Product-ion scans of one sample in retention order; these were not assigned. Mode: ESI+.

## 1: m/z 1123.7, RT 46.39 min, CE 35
mz;I
863.5;0.03
994.6;0.07
995.6;0.04
1037.8;0.04
1038.7;0.02
1065.7;1.00
1066.7;0.61
1067.8;0.19
1095.6;0.03
1096.6;0.02
1105.7;0.24
1106.7;0.16
1107.7;0.06

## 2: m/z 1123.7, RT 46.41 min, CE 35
mz;I
863.2;0.02
898.4;0.02
994.6;0.08
995.6;0.06
1037.7;0.03
1038.6;0.03
1065.6;1.00
1066.6;0.61
1067.8;0.21
1095.6;0.03
1105.6;0.22
1106.6;0.14
1107.8;0.05

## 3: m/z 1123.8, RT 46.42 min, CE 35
mz;I
863.6;0.02
994.6;0.06
995.6;0.04
1037.6;0.03
1065.6;1.00
1066.7;0.64
1067.6;0.19
1095.7;0.03
1105.7;0.23
1106.7;0.15
1107.8;0.04

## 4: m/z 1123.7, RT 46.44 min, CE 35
mz;I
863.3;0.02
994.5;0.07
995.7;0.06
1037.6;0.04
1038.7;0.03
1065.6;1.00
1066.6;0.60
1067.7;0.21
1095.6;0.04
1105.7;0.24
1106.6;0.14
1107.6;0.05

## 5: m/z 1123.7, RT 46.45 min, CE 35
mz;I
863.5;0.03
994.6;0.07
995.6;0.04
1037.5;0.03
1038.6;0.04
1065.7;1.00
1066.6;0.57
1067.6;0.19
1095.6;0.04
1105.7;0.23
1106.6;0.15
1107.7;0.06

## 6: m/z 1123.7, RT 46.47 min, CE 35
mz;I
863.5;0.03
994.6;0.07
995.6;0.04
1037.6;0.04
1038.5;0.03
1065.6;1.00
1066.7;0.61
1067.7;0.18
1095.7;0.03
1105.7;0.24
1106.7;0.13
1107.7;0.07

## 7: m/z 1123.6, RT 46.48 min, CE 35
mz;I
994.6;0.08
995.7;0.04
1037.6;0.03
1038.5;0.03
1065.6;1.00
1066.6;0.62
1067.6;0.19
1095.7;0.03
1096.6;0.03
1105.7;0.21
1106.6;0.16
1107.7;0.06

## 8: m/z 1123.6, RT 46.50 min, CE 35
mz;I
863.5;0.02
994.6;0.09
995.6;0.04
1037.7;0.03
1038.7;0.03
1065.6;1.00
1066.7;0.64
1067.6;0.20
1095.6;0.04
1096.7;0.03
1105.7;0.25
1106.7;0.16
1107.8;0.05

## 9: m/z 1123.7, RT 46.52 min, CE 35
mz;I
863.3;0.03
898.5;0.03
994.6;0.08
995.6;0.05
996.7;0.02
1037.6;0.03
1038.6;0.02
1061.7;0.02
1065.7;1.00
1066.7;0.66
1067.6;0.18
1095.6;0.04
1105.6;0.22
1106.7;0.16
1107.7;0.05

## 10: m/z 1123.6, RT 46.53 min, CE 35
mz;I
863.4;0.02
994.6;0.08
995.6;0.05
1037.7;0.03
1038.6;0.02
1065.7;1.00
1066.7;0.62
1067.7;0.21
1095.7;0.03
1096.6;0.02
1105.7;0.25
1106.7;0.16
1107.7;0.05

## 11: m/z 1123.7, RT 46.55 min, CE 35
mz;I
863.5;0.02
994.6;0.08
995.6;0.04
1037.6;0.03
1038.6;0.02
1065.7;1.00
1066.6;0.62
1067.6;0.18
1095.6;0.03
1096.6;0.03
1105.7;0.24
1106.7;0.15
1107.7;0.05

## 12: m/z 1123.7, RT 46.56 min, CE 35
mz;I
864.5;0.02
994.6;0.09
995.6;0.05
1037.6;0.03
1038.6;0.02
1065.7;1.00
1066.6;0.63
1067.7;0.18
1095.6;0.03
1096.6;0.03
1105.6;0.25
1106.7;0.16
1107.8;0.05

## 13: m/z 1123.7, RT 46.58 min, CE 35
mz;I
863.5;0.03
994.6;0.07
995.6;0.04
996.6;0.02
1037.6;0.03
1038.6;0.02
1065.6;1.00
1066.6;0.60
1067.6;0.20
1095.7;0.03
1096.7;0.02
1105.6;0.25
1106.7;0.11
1107.7;0.06

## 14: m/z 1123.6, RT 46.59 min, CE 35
mz;I
994.6;0.08
995.6;0.04
1037.7;0.04
1038.6;0.03
1065.6;1.00
1066.6;0.67
1067.8;0.18
1095.6;0.03
1096.7;0.03
1105.6;0.24
1106.7;0.17
1107.7;0.05

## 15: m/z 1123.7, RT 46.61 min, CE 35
mz;I
863.5;0.02
994.6;0.08
995.6;0.05
1037.7;0.04
1038.6;0.03
1065.6;1.00
1066.6;0.69
1067.7;0.16
1095.6;0.03
1096.7;0.03
1105.7;0.26
1106.7;0.13
1107.8;0.08

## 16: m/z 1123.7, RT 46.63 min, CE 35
mz;I
994.6;0.07
995.6;0.04
996.7;0.02
1037.6;0.04
1038.6;0.03
1065.6;1.00
1066.7;0.60
1067.6;0.19
1095.7;0.04
1096.8;0.03
1105.7;0.23
1106.7;0.14
1107.7;0.05

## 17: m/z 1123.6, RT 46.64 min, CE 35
mz;I
863.3;0.02
898.6;0.02
994.5;0.09
995.6;0.05
1037.7;0.04
1038.6;0.03
1065.6;1.00
1066.7;0.61
1067.7;0.18
1095.6;0.03
1096.6;0.03
1105.6;0.24
1106.6;0.15
1107.7;0.06

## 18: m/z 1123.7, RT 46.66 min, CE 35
mz;I
898.5;0.03
994.5;0.08
995.6;0.05
1037.6;0.04
1038.7;0.03
1065.6;1.00
1066.7;0.54
1067.7;0.17
1095.7;0.03
1105.7;0.24
1106.7;0.15
1107.6;0.04

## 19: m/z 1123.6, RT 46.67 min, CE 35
mz;I
863.5;0.02
898.5;0.02
994.6;0.07
995.6;0.04
1037.7;0.03
1065.6;1.00
1066.6;0.60
1067.6;0.18
1095.6;0.04
1096.7;0.02
1105.7;0.25
1106.7;0.17
1107.8;0.04

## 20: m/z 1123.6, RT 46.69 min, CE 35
mz;I
994.5;0.07
995.6;0.05
996.6;0.02
1037.7;0.03
1038.7;0.02
1065.6;1.00
1066.6;0.55
1067.6;0.16
1095.6;0.04
1096.7;0.02
1105.6;0.22
1106.7;0.14
1107.7;0.06

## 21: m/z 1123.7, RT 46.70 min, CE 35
mz;I
863.5;0.03
994.6;0.05
995.7;0.05
1038.6;0.03
1065.6;1.00
1066.6;0.60
1067.7;0.20
1095.6;0.03
1096.6;0.02
1105.7;0.23
1106.7;0.14
1107.7;0.06

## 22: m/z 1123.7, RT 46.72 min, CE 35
mz;I
863.5;0.03
994.6;0.08
995.6;0.05
1037.7;0.04
1038.7;0.03
1065.7;1.00
1066.6;0.62
1067.6;0.20
1095.6;0.04
1096.7;0.03
1105.7;0.24
1106.7;0.15
1107.8;0.05

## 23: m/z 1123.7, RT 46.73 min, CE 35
mz;I
863.5;0.03
994.5;0.07
995.7;0.06
1037.6;0.03
1038.6;0.04
1065.7;1.00
1066.7;0.63
1067.7;0.20
1095.7;0.05
1105.7;0.25
1106.7;0.16
1107.7;0.05

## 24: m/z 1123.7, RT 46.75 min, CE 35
mz;I
863.4;0.02
994.6;0.09
995.6;0.03
1037.7;0.03
1038.7;0.03
1065.6;1.00
1066.6;0.62
1067.8;0.17
1095.6;0.03
1096.7;0.03
1105.7;0.23
1106.6;0.16
1107.8;0.04

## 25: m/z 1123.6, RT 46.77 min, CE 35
mz;I
863.5;0.02
994.6;0.07
995.6;0.05
1037.7;0.04
1038.7;0.03
1065.6;1.00
1066.6;0.61
1067.6;0.18
1096.7;0.03
1100.3;0.02
1105.7;0.23
1106.7;0.19
1107.6;0.05

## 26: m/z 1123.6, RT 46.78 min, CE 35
mz;I
863.4;0.03
898.5;0.02
994.6;0.09
995.6;0.04
1037.6;0.04
1038.6;0.03
1065.6;1.00
1066.6;0.64
1067.7;0.20
1095.5;0.03
1096.7;0.03
1105.7;0.24
1106.6;0.15
1107.7;0.04

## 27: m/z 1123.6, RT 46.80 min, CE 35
mz;I
863.4;0.02
994.5;0.07
995.7;0.04
1037.6;0.03
1038.8;0.03
1065.6;1.00
1066.6;0.62
1067.6;0.20
1095.7;0.04
1096.7;0.02
1105.6;0.21
1106.6;0.15
1107.6;0.07

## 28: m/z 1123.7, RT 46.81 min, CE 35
mz;I
863.5;0.03
898.5;0.02
948.7;0.02
994.6;0.08
995.6;0.03
1037.7;0.04
1065.6;1.00
1066.6;0.60
1067.7;0.19
1095.6;0.03
1105.6;0.21
1106.6;0.16
1107.7;0.05

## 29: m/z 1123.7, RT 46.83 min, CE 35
mz;I
863.5;0.03
994.6;0.08
995.6;0.05
1037.6;0.03
1038.7;0.03
1065.6;1.00
1066.6;0.58
1067.6;0.18
1095.6;0.04
1096.6;0.02
1105.6;0.27
1106.7;0.14
1107.7;0.05

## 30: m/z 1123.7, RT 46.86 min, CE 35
mz;I
863.3;0.03
994.6;0.06
995.6;0.04
1037.6;0.04
1038.6;0.02
1065.6;1.00
1066.6;0.60
1067.6;0.21
1095.7;0.04
1096.7;0.02
1105.6;0.23
1106.6;0.17
1107.8;0.05

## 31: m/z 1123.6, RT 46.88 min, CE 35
mz;I
994.6;0.06
995.6;0.05
1037.6;0.03
1038.6;0.03
1065.7;1.00
1066.6;0.60
1067.6;0.18
1095.6;0.04
1096.7;0.02
1105.6;0.23
1106.7;0.17
1107.7;0.06

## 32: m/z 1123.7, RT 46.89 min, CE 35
mz;I
863.4;0.02
994.6;0.07
995.6;0.05
1037.5;0.03
1038.6;0.03
1065.6;1.00
1066.6;0.72
1067.7;0.20
1095.6;0.04
1096.7;0.03
1105.7;0.28
1106.7;0.16
1107.8;0.04

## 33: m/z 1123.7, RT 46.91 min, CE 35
mz;I
863.6;0.02
994.6;0.07
995.6;0.04
1037.7;0.04
1038.7;0.03
1065.6;1.00
1066.7;0.62
1067.7;0.17
1095.6;0.03
1105.6;0.24
1106.6;0.15
1107.7;0.05

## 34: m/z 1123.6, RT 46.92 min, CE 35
mz;I
863.5;0.02
994.5;0.06
995.6;0.05
1037.6;0.03
1038.6;0.03
1065.6;1.00
1066.7;0.61
1067.7;0.15
1095.6;0.04
1105.7;0.25
1106.7;0.13
1107.7;0.06

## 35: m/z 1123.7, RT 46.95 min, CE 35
mz;I
863.5;0.04
898.6;0.02
994.6;0.07
995.7;0.04
1037.8;0.03
1038.8;0.02
1065.6;1.00
1066.7;0.60
1067.8;0.17
1095.6;0.03
1096.6;0.02
1105.6;0.25
1106.7;0.14
1107.7;0.05

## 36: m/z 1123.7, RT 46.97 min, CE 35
mz;I
994.6;0.07
995.7;0.04
1037.7;0.03
1065.6;1.00
1066.7;0.59
1067.7;0.16
1095.7;0.03
1096.6;0.02
1105.6;0.22
1106.7;0.15
1107.7;0.05

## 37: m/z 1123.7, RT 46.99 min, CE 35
mz;I
863.4;0.03
994.6;0.08
995.6;0.04
1037.6;0.04
1038.6;0.02
1065.6;1.00
1066.7;0.64
1067.6;0.20
1095.5;0.03
1105.6;0.25
1106.7;0.16
1107.7;0.05

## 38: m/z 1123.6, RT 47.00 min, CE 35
mz;I
898.6;0.02
994.5;0.08
995.5;0.05
1037.6;0.05
1038.7;0.03
1065.7;1.00
1066.7;0.66
1067.7;0.19
1095.7;0.03
1096.7;0.02
1105.7;0.23
1106.7;0.14
1107.8;0.06

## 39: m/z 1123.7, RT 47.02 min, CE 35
mz;I
863.5;0.03
994.6;0.07
995.6;0.04
1037.5;0.03
1038.6;0.03
1065.6;1.00
1066.7;0.60
1067.7;0.21
1095.6;0.03
1096.6;0.03
1105.6;0.23
1106.6;0.14
1107.6;0.05

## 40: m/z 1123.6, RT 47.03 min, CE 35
mz;I
863.4;0.03
994.6;0.06
995.5;0.03
1037.7;0.04
1065.6;1.00
1066.6;0.57
1067.7;0.19
1095.6;0.03
1105.6;0.26
1106.7;0.14
1107.6;0.05

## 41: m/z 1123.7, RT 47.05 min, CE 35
mz;I
864.4;0.03
898.7;0.02
994.6;0.09
995.7;0.05
1037.6;0.03
1038.7;0.03
1065.7;1.00
1066.6;0.66
1067.6;0.20
1095.7;0.04
1105.6;0.25
1106.7;0.15
1107.8;0.05

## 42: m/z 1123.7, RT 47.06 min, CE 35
mz;I
863.4;0.03
994.6;0.05
995.6;0.06
1037.7;0.03
1038.6;0.02
1065.6;1.00
1066.6;0.61
1067.6;0.19
1095.7;0.03
1096.7;0.03
1105.7;0.24
1106.7;0.13
1107.7;0.05

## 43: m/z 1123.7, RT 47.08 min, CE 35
mz;I
863.5;0.02
994.6;0.08
995.6;0.04
1037.7;0.03
1065.7;1.00
1066.6;0.65
1067.6;0.17
1095.6;0.03
1096.7;0.03
1105.7;0.20
1106.7;0.17
1107.7;0.06

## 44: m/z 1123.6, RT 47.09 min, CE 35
mz;I
863.6;0.03
994.6;0.07
995.6;0.04
1037.7;0.03
1061.4;0.02
1065.7;1.00
1066.6;0.58
1067.6;0.21
1095.6;0.04
1096.7;0.02
1105.6;0.24
1106.7;0.19
1107.7;0.06

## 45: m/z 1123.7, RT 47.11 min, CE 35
mz;I
863.4;0.03
994.6;0.08
995.6;0.04
1037.6;0.04
1038.6;0.04
1065.6;1.00
1066.6;0.64
1067.6;0.20
1095.6;0.04
1105.7;0.23
1106.6;0.17
1107.7;0.05

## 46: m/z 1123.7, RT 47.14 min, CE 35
mz;I
863.5;0.02
994.6;0.07
995.6;0.04
1037.6;0.03
1038.5;0.03
1065.6;1.00
1066.6;0.62
1067.6;0.20
1095.6;0.04
1096.8;0.02
1105.7;0.25
1106.6;0.15
1107.6;0.05

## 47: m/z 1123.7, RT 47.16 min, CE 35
mz;I
863.4;0.03
864.6;0.02
898.6;0.02
994.6;0.06
995.7;0.06
1037.7;0.06
1038.8;0.03
1065.6;1.00
1066.6;0.63
1067.8;0.17
1095.7;0.03
1096.7;0.02
1105.7;0.26
1106.7;0.15
1107.8;0.05

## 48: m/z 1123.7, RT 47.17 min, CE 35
mz;I
863.4;0.02
994.6;0.08
995.6;0.03
1037.7;0.03
1038.7;0.03
1065.6;1.00
1066.7;0.63
1067.6;0.19
1095.6;0.03
1105.6;0.21
1106.7;0.15
1107.7;0.04

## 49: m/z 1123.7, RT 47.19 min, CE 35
mz;I
863.7;0.02
994.5;0.07
995.6;0.03
1037.7;0.03
1065.7;1.00
1066.6;0.61
1067.6;0.17
1095.6;0.03
1096.7;0.03
1105.7;0.25
1106.7;0.15
1107.7;0.04

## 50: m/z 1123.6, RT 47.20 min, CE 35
mz;I
863.4;0.02
898.6;0.02
994.5;0.05
995.6;0.04
1037.7;0.04
1038.7;0.03
1065.6;1.00
1066.6;0.61
1067.8;0.18
1095.6;0.04
1105.7;0.24
1106.6;0.12
1107.7;0.06

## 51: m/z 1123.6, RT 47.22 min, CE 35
mz;I
863.3;0.02
948.7;0.02
994.6;0.08
995.7;0.02
1037.6;0.03
1038.6;0.03
1065.7;1.00
1066.6;0.56
1067.7;0.18
1095.6;0.04
1105.7;0.19
1106.7;0.14
1107.7;0.05

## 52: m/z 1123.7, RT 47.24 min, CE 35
mz;I
863.5;0.03
994.6;0.07
995.6;0.04
1037.6;0.03
1038.7;0.03
1065.6;1.00
1066.6;0.61
1067.7;0.20
1095.6;0.04
1096.7;0.02
1105.6;0.23
1106.7;0.14
1107.7;0.04

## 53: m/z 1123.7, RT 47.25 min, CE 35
mz;I
863.6;0.03
898.6;0.02
994.6;0.08
995.7;0.04
1037.6;0.03
1038.6;0.03
1065.6;1.00
1066.7;0.62
1067.7;0.17
1095.6;0.03
1105.6;0.20
1106.7;0.15
1107.7;0.05

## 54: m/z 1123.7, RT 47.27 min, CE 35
mz;I
994.6;0.09
995.6;0.03
1037.6;0.05
1038.5;0.03
1065.6;1.00
1066.6;0.58
1067.7;0.22
1095.7;0.03
1096.7;0.02
1105.7;0.24
1106.7;0.14
1107.8;0.06

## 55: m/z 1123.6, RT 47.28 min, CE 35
mz;I
863.5;0.03
994.6;0.09
995.6;0.04
1037.6;0.04
1065.6;1.00
1066.6;0.60
1067.7;0.21
1095.7;0.03
1096.6;0.02
1105.7;0.23
1106.7;0.16
1107.8;0.06

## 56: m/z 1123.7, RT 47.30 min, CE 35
mz;I
863.4;0.03
994.6;0.07
995.6;0.05
1037.7;0.03
1065.6;1.00
1066.6;0.58
1067.6;0.18
1095.7;0.03
1096.7;0.02
1105.7;0.23
1106.7;0.14
1107.8;0.04

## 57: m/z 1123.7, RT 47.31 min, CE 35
mz;I
994.6;0.06
995.6;0.05
1037.6;0.03
1038.7;0.03
1065.6;1.00
1066.6;0.65
1067.8;0.22
1095.7;0.03
1105.6;0.29
1106.6;0.16
1107.9;0.04

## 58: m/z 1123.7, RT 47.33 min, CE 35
mz;I
994.5;0.07
995.6;0.04
1037.7;0.04
1038.7;0.02
1065.6;1.00
1066.7;0.55
1067.7;0.18
1095.6;0.04
1105.7;0.22
1106.7;0.13
1107.7;0.04

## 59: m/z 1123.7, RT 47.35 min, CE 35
mz;I
863.5;0.03
898.4;0.02
994.5;0.07
995.5;0.04
1037.7;0.03
1065.6;1.00
1066.6;0.68
1067.7;0.19
1095.6;0.04
1096.6;0.02
1105.6;0.22
1106.7;0.18
1107.7;0.04

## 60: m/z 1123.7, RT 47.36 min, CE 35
mz;I
863.5;0.02
994.5;0.08
995.6;0.04
1037.6;0.04
1038.7;0.02
1065.6;1.00
1066.7;0.60
1067.8;0.18
1095.7;0.02
1096.7;0.02
1105.6;0.24
1106.7;0.15
1107.6;0.04

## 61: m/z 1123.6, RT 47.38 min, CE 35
mz;I
863.6;0.03
994.5;0.08
995.6;0.05
1037.6;0.02
1065.6;1.00
1066.6;0.60
1067.7;0.19
1095.6;0.04
1096.6;0.02
1105.7;0.23
1106.6;0.14
1107.7;0.05

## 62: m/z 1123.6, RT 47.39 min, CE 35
mz;I
863.5;0.03
994.6;0.08
995.6;0.05
1037.7;0.03
1038.7;0.03
1065.6;1.00
1066.7;0.62
1067.6;0.16
1095.7;0.04
1096.7;0.03
1105.7;0.26
1106.6;0.18
1107.7;0.06

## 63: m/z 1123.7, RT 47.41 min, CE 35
mz;I
863.5;0.03
994.5;0.07
995.5;0.06
1037.6;0.02
1038.6;0.03
1065.6;1.00
1066.6;0.65
1067.7;0.18
1095.6;0.03
1096.8;0.03
1105.7;0.24
1106.7;0.16
1107.8;0.05

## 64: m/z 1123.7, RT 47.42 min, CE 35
mz;I
994.6;0.09
995.6;0.04
1037.7;0.03
1038.7;0.03
1065.7;1.00
1066.7;0.58
1067.6;0.21
1095.7;0.03
1096.6;0.02
1105.7;0.23
1106.7;0.15
1107.8;0.05

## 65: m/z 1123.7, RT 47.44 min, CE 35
mz;I
898.6;0.02
994.6;0.07
995.6;0.04
1037.6;0.04
1038.6;0.03
1065.6;1.00
1066.6;0.64
1067.6;0.19
1095.6;0.03
1096.7;0.02
1105.6;0.25
1106.7;0.15
1107.8;0.05

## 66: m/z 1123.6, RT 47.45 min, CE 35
mz;I
863.5;0.02
994.6;0.06
995.7;0.04
1037.6;0.03
1065.6;1.00
1066.6;0.57
1067.7;0.16
1095.7;0.03
1105.6;0.22
1106.7;0.14
1107.7;0.05

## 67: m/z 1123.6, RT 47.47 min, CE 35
mz;I
863.5;0.02
994.6;0.05
995.5;0.04
1037.7;0.03
1065.6;1.00
1066.6;0.54
1067.7;0.19
1095.6;0.03
1096.7;0.02
1105.6;0.25
1106.7;0.15
1107.7;0.04

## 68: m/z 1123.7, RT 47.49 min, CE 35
mz;I
863.4;0.02
898.6;0.02
994.6;0.07
995.5;0.05
1037.7;0.03
1038.6;0.03
1065.7;1.00
1066.6;0.60
1067.7;0.19
1095.7;0.04
1096.7;0.02
1105.6;0.22
1106.7;0.14
1107.7;0.06

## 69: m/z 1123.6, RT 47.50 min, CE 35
mz;I
863.5;0.03
898.8;0.02
994.6;0.09
995.5;0.04
1037.6;0.03
1038.7;0.03
1065.6;1.00
1066.6;0.64
1067.7;0.16
1095.7;0.03
1096.7;0.02
1105.6;0.25
1106.6;0.16
1107.7;0.05

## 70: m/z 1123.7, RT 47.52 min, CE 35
mz;I
863.4;0.02
994.6;0.06
995.6;0.05
1037.7;0.03
1065.6;1.00
1066.6;0.58
1067.7;0.19
1095.7;0.03
1096.7;0.03
1105.7;0.26
1106.6;0.16
1107.7;0.05

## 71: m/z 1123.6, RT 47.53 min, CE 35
mz;I
863.6;0.03
948.9;0.02
994.6;0.07
995.6;0.05
1037.6;0.03
1065.7;1.00
1066.6;0.62
1067.8;0.19
1095.7;0.04
1096.7;0.04
1105.7;0.26
1106.7;0.15
1107.7;0.06

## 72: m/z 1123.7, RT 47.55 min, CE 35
mz;I
864.5;0.02
898.5;0.02
994.6;0.07
995.6;0.03
1037.6;0.04
1038.8;0.03
1065.6;1.00
1066.6;0.58
1067.6;0.20
1095.6;0.03
1096.6;0.02
1105.6;0.23
1106.7;0.13
1107.6;0.06

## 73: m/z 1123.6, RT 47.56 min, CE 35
mz;I
863.4;0.03
994.6;0.06
995.6;0.05
1037.6;0.03
1038.6;0.02
1065.6;1.00
1066.6;0.60
1067.7;0.17
1095.7;0.04
1096.7;0.02
1105.7;0.24
1106.7;0.14
1107.7;0.05

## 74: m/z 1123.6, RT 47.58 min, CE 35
mz;I
863.4;0.03
994.6;0.06
995.6;0.05
1037.7;0.03
1038.7;0.03
1065.7;1.00
1066.6;0.59
1067.6;0.18
1095.7;0.02
1096.6;0.03
1105.6;0.24
1106.7;0.12
1107.7;0.05

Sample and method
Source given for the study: Lotus japonicus
Instrument: LTQ-FT (Thermo Fisher Scientific)
This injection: organism: Lotus japonicus; tissue: leaf; ecotype: MG-20
Data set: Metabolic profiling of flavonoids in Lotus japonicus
